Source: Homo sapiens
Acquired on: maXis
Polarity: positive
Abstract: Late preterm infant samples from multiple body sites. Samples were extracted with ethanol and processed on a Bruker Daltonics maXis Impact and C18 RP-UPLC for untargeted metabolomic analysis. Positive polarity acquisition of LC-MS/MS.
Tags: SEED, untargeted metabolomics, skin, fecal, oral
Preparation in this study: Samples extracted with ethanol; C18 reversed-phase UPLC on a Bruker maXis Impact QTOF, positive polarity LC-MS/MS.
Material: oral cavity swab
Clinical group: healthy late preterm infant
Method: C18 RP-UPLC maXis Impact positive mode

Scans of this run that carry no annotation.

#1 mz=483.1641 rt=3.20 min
<pre>
483.166: 100%
329.097: 20%
421.163: 18%
423.143: 10%
339.117: 6%
177.057: 6%
185.048: 5%
267.096: 4%
176.052: 3%
481.274: 3%
330.099: 2%
424.145: 2%
422.167: 2%
381.131: 2%
149.067: 2%
269.070: 2%
465.158: 2%
181.057: 2%
267.166: 1%
423.103: 1%
185.086: 1%
239.136: 1%
373.089: 1%
227.058: 1%
271.064: 1%
228.073: 1%
481.187: 1%
169.056: 1%
</pre>

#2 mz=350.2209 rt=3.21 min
<pre>
202.116: 100%
145.055: 68%
216.131: 53%
123.123: 38%
143.101: 26%
102.095: 20%
159.072: 19%
84.084: 14%
243.155: 14%
153.061: 14%
105.038: 12%
228.130: 11%
156.106: 11%
215.027: 10%
99.046: 8%
234.134: 8%
115.042: 8%
125.066: 8%
324.230: 8%
149.062: 7%
263.118: 7%
93.039: 7%
162.082: 6%
219.031: 6%
197.020: 5%
247.054: 5%
348.214: 5%
81.075: 5%
</pre>

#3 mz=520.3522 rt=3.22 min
<pre>
133.091: 100%
89.064: 72%
177.120: 29%
503.325: 15%
134.094: 9%
337.115: 8%
87.047: 5%
221.147: 5%
178.122: 5%
181.058: 4%
175.103: 4%
504.330: 3%
131.078: 3%
265.154: 3%
267.166: 3%
</pre>

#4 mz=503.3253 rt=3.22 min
<pre>
89.064: 100%
133.091: 86%
177.119: 29%
271.141: 14%
134.091: 9%
261.118: 8%
247.096: 8%
265.148: 8%
87.048: 8%
263.134: 8%
90.069: 6%
291.128: 6%
267.167: 6%
233.089: 6%
131.076: 5%
285.069: 5%
181.061: 5%
105.040: 5%
269.068: 4%
88.925: 4%
343.057: 4%
</pre>

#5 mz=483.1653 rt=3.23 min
<pre>
483.165: 100%
329.097: 24%
421.163: 16%
481.278: 13%
339.117: 11%
149.066: 10%
423.145: 10%
285.078: 9%
105.037: 9%
176.052: 9%
267.169: 8%
241.116: 8%
177.061: 7%
422.170: 7%
241.080: 6%
283.165: 6%
123.048: 5%
247.086: 5%
127.045: 5%
245.100: 5%
</pre>

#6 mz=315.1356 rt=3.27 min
<pre>
149.066: 100%
105.038: 40%
225.100: 11%
211.084: 9%
150.070: 9%
106.040: 4%
237.100: 3%
</pre>

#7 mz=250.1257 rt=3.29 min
<pre>
159.087: 100%
129.075: 68%
141.076: 62%
170.080: 59%
144.064: 54%
157.071: 52%
204.086: 50%
187.084: 46%
203.079: 42%
131.091: 40%
128.067: 37%
145.071: 34%
158.078: 34%
171.087: 34%
142.084: 30%
189.061: 29%
173.066: 27%
115.059: 26%
189.099: 24%
216.086: 23%
161.102: 21%
116.068: 20%
174.073: 20%
146.078: 20%
175.083: 18%
117.074: 18%
160.089: 17%
156.064: 17%
</pre>

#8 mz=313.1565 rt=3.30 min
<pre>
149.066: 100%
211.084: 52%
105.038: 41%
237.101: 28%
249.102: 23%
259.122: 23%
277.133: 19%
219.089: 12%
225.100: 12%
236.092: 11%
183.089: 10%
231.127: 10%
231.089: 9%
235.085: 9%
207.090: 9%
221.106: 9%
212.088: 9%
244.098: 8%
249.137: 8%
262.110: 8%
223.084: 8%
251.117: 7%
150.069: 7%
233.106: 6%
191.093: 6%
216.104: 6%
234.115: 5%
241.110: 5%
</pre>

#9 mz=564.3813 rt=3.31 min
<pre>
133.091: 100%
89.064: 67%
177.120: 49%
337.118: 24%
547.355: 20%
249.123: 11%
134.094: 9%
221.149: 7%
548.357: 6%
87.049: 6%
90.067: 6%
338.124: 5%
365.152: 5%
265.177: 4%
175.102: 4%
178.123: 4%
251.135: 4%
564.375: 4%
107.074: 4%
309.204: 3%
267.170: 3%
117.098: 3%
131.075: 3%
</pre>

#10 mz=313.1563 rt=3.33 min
<pre>
149.066: 100%
105.038: 38%
211.084: 24%
225.101: 13%
237.101: 10%
133.070: 8%
199.083: 6%
150.069: 5%
131.055: 5%
279.152: 4%
107.054: 4%
132.063: 4%
253.133: 3%
</pre>

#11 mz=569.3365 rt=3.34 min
<pre>
569.337: 100%
329.140: 23%
267.168: 19%
301.144: 13%
249.124: 9%
323.160: 5%
325.180: 4%
143.112: 4%
319.158: 4%
268.169: 3%
219.113: 3%
283.140: 3%
325.210: 3%
149.069: 3%
527.306: 2%
267.101: 2%
287.122: 2%
515.181: 2%
330.154: 2%
181.092: 2%
303.146: 2%
387.110: 2%
299.122: 2%
105.037: 2%
324.165: 2%
567.265: 2%
264.159: 2%
351.076: 2%
</pre>

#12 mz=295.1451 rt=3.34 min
<pre>
133.070: 100%
211.084: 78%
132.063: 64%
131.054: 63%
199.084: 62%
107.054: 55%
237.101: 43%
105.074: 23%
225.101: 19%
103.058: 15%
279.151: 14%
253.134: 11%
129.075: 10%
171.087: 9%
105.038: 8%
212.088: 8%
91.059: 7%
235.085: 7%
149.066: 7%
115.060: 7%
253.096: 7%
213.099: 7%
116.067: 7%
219.088: 7%
183.088: 7%
117.074: 7%
121.071: 7%
236.092: 6%
</pre>

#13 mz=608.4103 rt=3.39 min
<pre>
267.168: 100%
133.092: 58%
89.064: 34%
177.120: 24%
365.152: 17%
268.172: 13%
591.385: 11%
134.096: 5%
221.148: 5%
592.390: 4%
608.415: 4%
87.048: 3%
175.104: 3%
265.175: 3%
366.158: 3%
301.145: 3%
</pre>

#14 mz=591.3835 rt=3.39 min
<pre>
133.092: 100%
89.064: 54%
177.119: 33%
267.167: 27%
346.131: 15%
301.145: 9%
134.095: 9%
275.100: 8%
337.120: 5%
283.133: 5%
264.161: 5%
87.049: 4%
181.055: 4%
178.124: 4%
299.135: 4%
302.152: 4%
351.192: 4%
131.077: 4%
175.100: 4%
299.110: 4%
349.180: 4%
276.103: 4%
275.135: 3%
365.155: 3%
</pre>

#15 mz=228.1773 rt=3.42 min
<pre>
151.119: 100%
123.086: 82%
109.106: 78%
133.106: 51%
95.090: 46%
97.069: 43%
107.091: 37%
149.139: 36%
121.105: 31%
125.102: 28%
93.075: 27%
81.074: 26%
119.091: 25%
105.074: 24%
99.049: 23%
109.070: 21%
131.091: 20%
91.059: 20%
95.054: 20%
99.085: 17%
135.087: 16%
105.040: 16%
209.163: 15%
191.151: 14%
79.059: 14%
85.069: 13%
137.102: 13%
173.141: 12%
</pre>

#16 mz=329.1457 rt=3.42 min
<pre>
149.066: 100%
223.085: 66%
301.146: 59%
247.096: 49%
203.068: 40%
199.084: 38%
241.097: 36%
283.134: 35%
225.065: 28%
105.039: 27%
229.085: 27%
225.101: 25%
185.056: 19%
249.102: 18%
267.109: 18%
293.128: 15%
311.137: 14%
224.092: 11%
237.102: 11%
175.035: 10%
205.082: 10%
227.078: 10%
285.115: 10%
215.065: 9%
187.072: 9%
159.039: 9%
221.076: 9%
253.097: 9%
</pre>

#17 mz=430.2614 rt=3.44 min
<pre>
216.132: 100%
159.072: 37%
123.122: 18%
115.044: 16%
217.136: 14%
430.262: 9%
176.099: 7%
242.150: 6%
99.048: 5%
84.085: 4%
81.074: 4%
102.096: 4%
301.144: 4%
</pre>

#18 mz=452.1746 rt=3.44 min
<pre>
185.089: 100%
153.062: 44%
268.094: 17%
154.069: 16%
186.093: 10%
124.045: 10%
125.064: 6%
</pre>

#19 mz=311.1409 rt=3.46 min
<pre>
237.101: 100%
219.089: 41%
211.084: 38%
209.105: 21%
149.066: 21%
238.105: 15%
199.084: 14%
241.096: 12%
191.094: 11%
105.038: 10%
194.081: 9%
220.094: 8%
275.117: 8%
195.088: 8%
183.089: 7%
257.107: 7%
212.087: 7%
223.085: 7%
165.077: 7%
166.084: 7%
225.102: 7%
251.117: 5%
178.086: 5%
249.102: 5%
233.106: 5%
181.073: 5%
231.090: 5%
181.107: 5%
</pre>

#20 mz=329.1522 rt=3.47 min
<pre>
237.101: 100%
211.084: 44%
241.096: 25%
219.090: 24%
275.118: 19%
238.105: 16%
199.084: 14%
209.104: 13%
223.085: 10%
249.102: 9%
195.089: 9%
191.093: 8%
149.066: 7%
251.116: 6%
257.107: 6%
247.123: 6%
212.088: 6%
311.141: 6%
293.130: 6%
225.100: 6%
220.094: 5%
233.105: 5%
231.090: 5%
183.088: 5%
194.080: 5%
250.108: 5%
265.135: 5%
181.073: 5%
</pre>

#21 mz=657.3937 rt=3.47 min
<pre>
311.141: 100%
657.394: 62%
237.101: 24%
312.144: 21%
293.129: 20%
275.118: 12%
291.114: 12%
211.085: 11%
309.125: 10%
241.096: 8%
329.152: 6%
265.134: 5%
249.101: 4%
294.133: 4%
225.100: 4%
238.105: 4%
</pre>

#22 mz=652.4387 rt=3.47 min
<pre>
337.119: 100%
311.141: 82%
291.114: 27%
237.101: 23%
309.125: 21%
293.129: 19%
338.122: 19%
211.084: 16%
133.091: 11%
275.118: 11%
312.145: 7%
329.153: 7%
241.097: 7%
89.064: 6%
263.119: 5%
177.119: 5%
249.102: 4%
281.128: 4%
225.100: 4%
292.117: 4%
265.134: 4%
199.083: 3%
</pre>

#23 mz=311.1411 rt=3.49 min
<pre>
237.101: 100%
211.085: 81%
219.090: 45%
149.067: 37%
209.106: 21%
183.088: 20%
199.084: 20%
105.038: 19%
263.118: 18%
238.105: 17%
165.077: 16%
245.106: 16%
220.096: 15%
191.094: 15%
194.082: 14%
212.087: 13%
181.072: 11%
223.085: 11%
195.089: 10%
275.118: 10%
166.083: 9%
249.100: 9%
241.096: 9%
181.109: 9%
273.102: 9%
225.100: 8%
178.085: 8%
231.092: 8%
</pre>

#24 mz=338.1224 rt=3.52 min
<pre>
338.125: 100%
89.064: 89%
133.092: 76%
245.080: 60%
73.032: 55%
321.188: 40%
177.121: 39%
105.039: 26%
263.087: 26%
227.065: 23%
124.089: 22%
165.099: 21%
123.085: 20%
215.040: 19%
293.196: 19%
149.067: 18%
163.083: 18%
</pre>

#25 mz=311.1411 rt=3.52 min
<pre>
149.066: 100%
105.038: 49%
245.080: 37%
225.101: 33%
263.092: 28%
251.117: 18%
211.084: 15%
309.180: 14%
236.090: 11%
237.101: 10%
227.070: 10%
219.092: 9%
210.076: 6%
223.085: 6%
179.094: 6%
233.107: 6%
252.120: 6%
207.089: 5%
189.052: 5%
199.084: 5%
197.104: 4%
205.109: 4%
181.071: 4%
226.103: 4%
212.087: 4%
225.072: 4%
241.096: 4%
215.091: 3%
</pre>

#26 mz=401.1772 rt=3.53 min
<pre>
211.103: 100%
229.102: 26%
383.180: 24%
245.080: 20%
263.091: 18%
247.112: 18%
105.038: 16%
167.077: 14%
149.068: 13%
212.108: 10%
337.173: 10%
399.211: 9%
399.327: 8%
249.103: 8%
365.168: 8%
272.162: 7%
315.094: 6%
163.084: 6%
231.097: 6%
355.181: 5%
227.068: 5%
339.188: 5%
381.193: 5%
181.058: 5%
373.190: 5%
248.116: 4%
217.092: 4%
338.188: 4%
</pre>

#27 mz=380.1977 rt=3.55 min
<pre>
248.150: 100%
249.154: 14%
150.073: 10%
149.066: 4%
</pre>

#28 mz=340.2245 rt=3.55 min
<pre>
163.083: 100%
105.038: 98%
338.122: 24%
181.057: 18%
162.078: 13%
149.067: 11%
245.080: 9%
225.063: 8%
267.169: 8%
133.092: 7%
147.051: 7%
139.045: 6%
153.060: 5%
311.106: 5%
135.086: 5%
161.066: 5%
77.043: 5%
227.069: 4%
211.086: 4%
125.064: 4%
73.034: 4%
215.034: 4%
237.103: 4%
223.105: 4%
155.111: 4%
87.047: 4%
171.071: 4%
</pre>

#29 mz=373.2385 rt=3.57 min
<pre>
135.123: 100%
109.106: 78%
193.167: 75%
211.179: 56%
175.156: 50%
137.102: 34%
151.156: 28%
133.107: 22%
151.118: 20%
119.091: 18%
123.086: 17%
149.140: 15%
95.090: 13%
107.090: 13%
123.122: 13%
194.172: 11%
165.171: 11%
110.109: 9%
153.135: 9%
136.126: 8%
121.107: 8%
109.070: 8%
212.182: 8%
149.066: 6%
81.075: 6%
176.159: 6%
151.046: 6%
147.050: 5%
</pre>

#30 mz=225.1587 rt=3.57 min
<pre>
207.146: 100%
98.981: 69%
159.046: 51%
149.102: 44%
123.085: 41%
152.037: 38%
99.049: 28%
121.070: 27%
135.086: 22%
109.107: 22%
105.038: 21%
119.091: 19%
151.118: 19%
159.004: 18%
109.071: 18%
105.074: 18%
168.053: 16%
91.059: 16%
133.107: 16%
149.068: 15%
107.054: 14%
208.150: 14%
107.090: 14%
93.073: 12%
150.109: 12%
121.109: 12%
137.103: 12%
147.124: 11%
</pre>

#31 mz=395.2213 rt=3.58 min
<pre>
395.222: 100%
105.038: 4%
215.030: 4%
212.078: 3%
393.204: 3%
211.082: 3%
275.118: 2%
341.079: 2%
</pre>

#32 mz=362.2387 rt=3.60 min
<pre>
163.083: 100%
105.038: 88%
89.064: 59%
133.093: 39%
107.055: 26%
73.032: 20%
211.083: 19%
152.039: 17%
80.059: 13%
87.047: 12%
137.065: 10%
173.047: 10%
95.055: 9%
312.109: 9%
193.057: 7%
303.103: 7%
327.068: 7%
102.072: 6%
149.067: 6%
172.054: 6%
151.045: 6%
98.978: 6%
325.091: 5%
202.066: 5%
241.095: 5%
215.029: 5%
199.086: 5%
71.054: 5%
</pre>

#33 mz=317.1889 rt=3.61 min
<pre>
149.066: 100%
107.054: 96%
105.038: 37%
133.071: 22%
147.087: 11%
150.070: 10%
237.101: 10%
211.085: 8%
108.058: 7%
187.120: 7%
145.071: 6%
161.104: 4%
219.091: 3%
223.085: 3%
105.074: 3%
</pre>

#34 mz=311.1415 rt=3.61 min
<pre>
211.085: 100%
183.089: 14%
212.088: 13%
225.100: 11%
253.097: 9%
149.067: 8%
155.092: 6%
165.077: 4%
105.039: 4%
</pre>

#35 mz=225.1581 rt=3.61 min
<pre>
152.038: 100%
207.089: 42%
179.092: 26%
178.085: 25%
161.043: 21%
159.047: 20%
172.055: 20%
151.020: 20%
181.073: 20%
207.147: 19%
143.033: 17%
210.076: 16%
165.076: 14%
211.085: 14%
182.080: 13%
205.075: 13%
147.088: 13%
160.025: 13%
133.071: 11%
173.046: 10%
195.089: 10%
183.086: 10%
154.082: 10%
109.069: 9%
208.096: 9%
95.091: 9%
134.027: 9%
107.054: 8%
</pre>

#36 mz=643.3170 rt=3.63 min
<pre>
211.085: 100%
311.141: 82%
253.097: 41%
293.130: 20%
279.150: 19%
312.145: 17%
269.129: 15%
212.088: 15%
251.118: 11%
225.101: 11%
275.119: 8%
297.161: 7%
254.100: 7%
329.153: 6%
267.114: 4%
237.102: 4%
280.154: 4%
261.139: 4%
294.133: 4%
</pre>

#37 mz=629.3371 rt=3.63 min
<pre>
279.150: 100%
297.161: 40%
237.101: 23%
280.154: 21%
261.139: 18%
211.085: 10%
298.165: 8%
251.117: 8%
223.085: 8%
238.106: 5%
223.122: 5%
251.154: 4%
225.101: 4%
262.142: 4%
253.133: 3%
</pre>

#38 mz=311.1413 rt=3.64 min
<pre>
211.084: 100%
183.088: 14%
225.101: 12%
149.066: 12%
212.088: 11%
253.097: 8%
105.038: 7%
155.093: 6%
165.077: 6%
153.076: 4%
237.101: 4%
193.073: 3%
</pre>

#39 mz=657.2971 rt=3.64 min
<pre>
211.085: 100%
341.137: 93%
311.141: 86%
253.096: 39%
293.129: 22%
312.115: 21%
350.142: 21%
212.088: 19%
269.129: 17%
312.144: 15%
202.065: 11%
342.144: 11%
251.118: 10%
275.120: 9%
225.100: 9%
329.153: 7%
181.058: 7%
193.059: 6%
254.101: 6%
294.135: 6%
332.133: 6%
303.111: 5%
334.149: 5%
498.215: 5%
271.106: 5%
267.116: 4%
267.170: 4%
343.135: 4%
</pre>

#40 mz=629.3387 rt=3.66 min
<pre>
279.150: 100%
297.162: 39%
237.101: 24%
280.154: 21%
261.139: 19%
211.085: 12%
223.085: 8%
298.165: 8%
251.118: 8%
149.067: 7%
223.122: 5%
238.105: 5%
239.116: 4%
253.134: 4%
251.154: 4%
262.142: 4%
225.102: 3%
</pre>

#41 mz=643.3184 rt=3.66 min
<pre>
211.085: 100%
311.142: 79%
253.098: 42%
279.151: 29%
312.144: 19%
293.131: 19%
212.088: 18%
641.360: 17%
269.129: 13%
251.118: 13%
275.117: 11%
149.065: 9%
225.099: 9%
254.100: 8%
297.164: 7%
294.131: 6%
261.138: 5%
237.103: 5%
280.152: 4%
329.153: 4%
267.114: 4%
313.147: 3%
270.133: 3%
276.118: 3%
327.158: 3%
337.119: 3%
</pre>

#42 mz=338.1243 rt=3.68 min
<pre>
215.031: 100%
197.023: 98%
320.107: 98%
105.039: 95%
338.123: 83%
211.085: 76%
285.076: 70%
179.010: 56%
230.082: 43%
309.113: 43%
267.068: 26%
277.105: 24%
292.109: 23%
163.081: 22%
321.107: 21%
149.066: 21%
291.104: 21%
181.046: 19%
268.071: 18%
267.168: 18%
187.045: 18%
336.201: 18%
126.061: 17%
</pre>

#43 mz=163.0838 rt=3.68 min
<pre>
105.039: 100%
95.054: 26%
77.043: 25%
119.008: 13%
137.020: 12%
100.996: 8%
98.983: 6%
119.051: 6%
</pre>

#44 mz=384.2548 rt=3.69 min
<pre>
105.039: 100%
282.097: 78%
285.079: 71%
215.033: 70%
149.068: 50%
267.067: 43%
230.083: 30%
197.021: 24%
179.010: 17%
371.098: 17%
161.000: 9%
249.057: 8%
163.035: 8%
185.095: 7%
207.064: 7%
286.082: 7%
106.042: 7%
233.046: 6%
281.135: 6%
167.079: 6%
283.040: 6%
89.063: 5%
211.085: 5%
95.056: 5%
181.052: 5%
216.036: 4%
180.017: 4%
355.119: 4%
</pre>

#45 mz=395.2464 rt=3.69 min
<pre>
105.039: 100%
149.068: 70%
230.080: 57%
283.043: 52%
215.034: 38%
197.022: 31%
185.111: 30%
285.078: 28%
239.012: 19%
267.067: 16%
163.036: 15%
179.011: 15%
260.084: 14%
176.104: 12%
181.049: 12%
207.062: 12%
371.100: 11%
173.045: 10%
194.113: 10%
290.154: 10%
281.156: 9%
212.997: 9%
290.083: 9%
106.044: 9%
249.053: 8%
265.028: 8%
268.068: 7%
95.054: 7%
</pre>

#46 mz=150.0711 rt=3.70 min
<pre>
105.040: 100%
95.054: 29%
77.043: 23%
106.044: 8%
</pre>

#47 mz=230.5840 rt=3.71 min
<pre>
105.040: 100%
215.034: 83%
197.023: 54%
149.068: 44%
179.011: 28%
161.000: 14%
106.043: 12%
95.054: 11%
150.071: 8%
216.037: 7%
77.044: 7%
163.036: 6%
198.025: 4%
145.024: 3%
119.008: 3%
</pre>

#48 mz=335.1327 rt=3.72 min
<pre>
230.082: 100%
105.039: 91%
215.034: 60%
285.080: 54%
197.023: 40%
267.068: 35%
179.011: 21%
163.037: 21%
149.068: 20%
181.048: 15%
207.065: 15%
225.076: 10%
160.999: 9%
145.025: 9%
106.043: 7%
286.083: 6%
249.057: 6%
216.038: 5%
268.071: 4%
231.085: 4%
233.045: 4%
95.054: 3%
</pre>

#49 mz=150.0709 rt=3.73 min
<pre>
105.041: 100%
95.054: 31%
77.043: 22%
106.044: 8%
</pre>

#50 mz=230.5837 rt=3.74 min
<pre>
105.039: 100%
215.034: 91%
197.023: 62%
149.067: 44%
179.011: 31%
160.999: 13%
95.055: 12%
77.043: 11%
106.043: 9%
216.038: 7%
163.036: 7%
150.070: 6%
198.025: 6%
181.047: 4%
119.008: 3%
</pre>

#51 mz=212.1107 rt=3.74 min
<pre>
105.039: 100%
149.068: 48%
95.054: 10%
106.043: 10%
77.043: 6%
150.071: 6%
</pre>
